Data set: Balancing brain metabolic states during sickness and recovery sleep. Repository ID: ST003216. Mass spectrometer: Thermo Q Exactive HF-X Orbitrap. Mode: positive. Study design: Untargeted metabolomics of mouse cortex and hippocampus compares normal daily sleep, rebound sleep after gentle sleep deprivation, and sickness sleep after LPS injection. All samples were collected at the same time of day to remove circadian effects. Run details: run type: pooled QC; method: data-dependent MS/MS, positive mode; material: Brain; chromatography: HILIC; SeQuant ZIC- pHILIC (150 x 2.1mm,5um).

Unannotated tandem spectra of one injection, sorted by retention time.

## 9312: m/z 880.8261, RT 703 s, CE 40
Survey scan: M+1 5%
98.984 = 76
158.961 = 228
176.971 = 999
352.935 = 500

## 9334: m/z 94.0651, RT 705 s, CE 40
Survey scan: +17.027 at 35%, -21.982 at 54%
51.327 = 12
65.360 = 11
94.065 = 999

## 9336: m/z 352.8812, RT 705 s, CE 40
98.984 = 179
158.961 = 560
176.971 = 999

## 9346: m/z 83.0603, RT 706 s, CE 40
55.054 = 449
63.940 = 40
83.060 = 999

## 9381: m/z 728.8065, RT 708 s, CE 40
98.984 = 113
158.961 = 368
176.971 = 858
218.927 = 47
236.938 = 27
278.905 = 26
340.872 = 56
358.885 = 101
374.903 = 36
376.894 = 510
392.914 = 26
394.894 = 212
552.749 = 46
552.848 = 999

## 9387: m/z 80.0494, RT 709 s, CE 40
80.024 = 17
80.049 = 999

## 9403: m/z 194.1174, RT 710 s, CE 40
72.081 = 38
98.984 = 169
158.961 = 570
176.971 = 999

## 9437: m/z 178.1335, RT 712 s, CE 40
98.008 = 23
98.984 = 283
99.988 = 42
149.023 = 23
150.027 = 90
158.961 = 80
159.964 = 999
178.134 = 250

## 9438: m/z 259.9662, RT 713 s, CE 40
218.939 = 100
236.950 = 999

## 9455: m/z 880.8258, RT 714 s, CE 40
98.984 = 82
158.960 = 198
176.971 = 999
352.935 = 485

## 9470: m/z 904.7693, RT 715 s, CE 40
98.984 = 96
158.960 = 275
176.971 = 917
218.927 = 23
358.881 = 66
374.904 = 25
376.892 = 408
394.891 = 226
412.901 = 28
552.847 = 999

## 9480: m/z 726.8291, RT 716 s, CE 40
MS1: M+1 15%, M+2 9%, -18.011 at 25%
120.058 = 27
166.982 = 27
180.943 = 28
198.953 = 396
216.950 = 32
234.962 = 56
276.927 = 91
294.936 = 54
356.893 = 321
374.850 = 32
374.905 = 999
392.914 = 600
408.894 = 31
550.865 = 205
638.829 = 31

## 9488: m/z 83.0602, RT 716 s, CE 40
55.054 = 362
65.005 = 52
83.060 = 999

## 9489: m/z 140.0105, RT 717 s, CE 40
57.984 = 343
116.972 = 999

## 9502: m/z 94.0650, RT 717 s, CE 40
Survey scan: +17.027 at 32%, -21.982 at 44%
89.108 = 13
94.065 = 999

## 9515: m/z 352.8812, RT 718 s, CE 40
98.984 = 144
158.961 = 479
176.971 = 999

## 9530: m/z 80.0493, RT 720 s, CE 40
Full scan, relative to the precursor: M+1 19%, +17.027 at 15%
53.039 = 13
80.049 = 999

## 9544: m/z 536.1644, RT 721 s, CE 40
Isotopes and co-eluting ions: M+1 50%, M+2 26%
73.047 = 310
91.057 = 278
149.046 = 274
167.056 = 450
201.971 = 383
202.968 = 90
225.043 = 152
266.997 = 112
281.051 = 155
283.030 = 167
299.061 = 999
299.097 = 80
344.976 = 191
359.028 = 75
359.924 = 377
360.922 = 97
415.037 = 115
503.108 = 133

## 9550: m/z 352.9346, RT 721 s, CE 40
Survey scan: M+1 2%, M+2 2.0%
98.984 = 133
158.960 = 432
176.971 = 999

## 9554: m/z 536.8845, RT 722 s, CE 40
73.046 = 81
91.057 = 84
142.991 = 54
149.044 = 50
158.961 = 153
166.131 = 33
167.055 = 86
202.967 = 999
220.978 = 137
299.062 = 149
300.062 = 227
342.909 = 99
360.034 = 34
360.920 = 930
504.107 = 63
536.884 = 108

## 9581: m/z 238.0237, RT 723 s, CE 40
51.332 = 54
59.307 = 65
62.060 = 999
65.197 = 62
88.273 = 69
92.162 = 59
92.266 = 68
134.048 = 66

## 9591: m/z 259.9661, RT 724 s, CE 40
218.940 = 99
231.838 = 27
236.950 = 999

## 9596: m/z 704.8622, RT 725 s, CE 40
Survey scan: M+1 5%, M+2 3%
98.984 = 75
158.961 = 260
176.971 = 999
352.935 = 444

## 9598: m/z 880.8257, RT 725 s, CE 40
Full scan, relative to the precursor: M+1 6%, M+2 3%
98.984 = 72
158.961 = 216
176.971 = 999
352.935 = 520

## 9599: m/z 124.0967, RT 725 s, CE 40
83.060 = 999
107.060 = 325

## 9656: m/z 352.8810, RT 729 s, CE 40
98.984 = 167
158.961 = 491
176.971 = 999

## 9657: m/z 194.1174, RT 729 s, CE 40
72.081 = 40
98.984 = 159
158.960 = 534
176.971 = 999

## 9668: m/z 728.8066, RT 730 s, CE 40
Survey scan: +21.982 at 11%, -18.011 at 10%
98.984 = 131
158.960 = 391
176.971 = 949
218.927 = 46
278.905 = 22
340.872 = 51
358.884 = 122
374.905 = 27
376.892 = 463
394.890 = 238
412.902 = 24
552.847 = 999

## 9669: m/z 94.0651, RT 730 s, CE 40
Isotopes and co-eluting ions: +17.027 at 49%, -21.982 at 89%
59.969 = 9
75.374 = 11
94.065 = 999

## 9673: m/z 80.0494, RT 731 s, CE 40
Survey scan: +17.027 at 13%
53.039 = 10
80.049 = 999
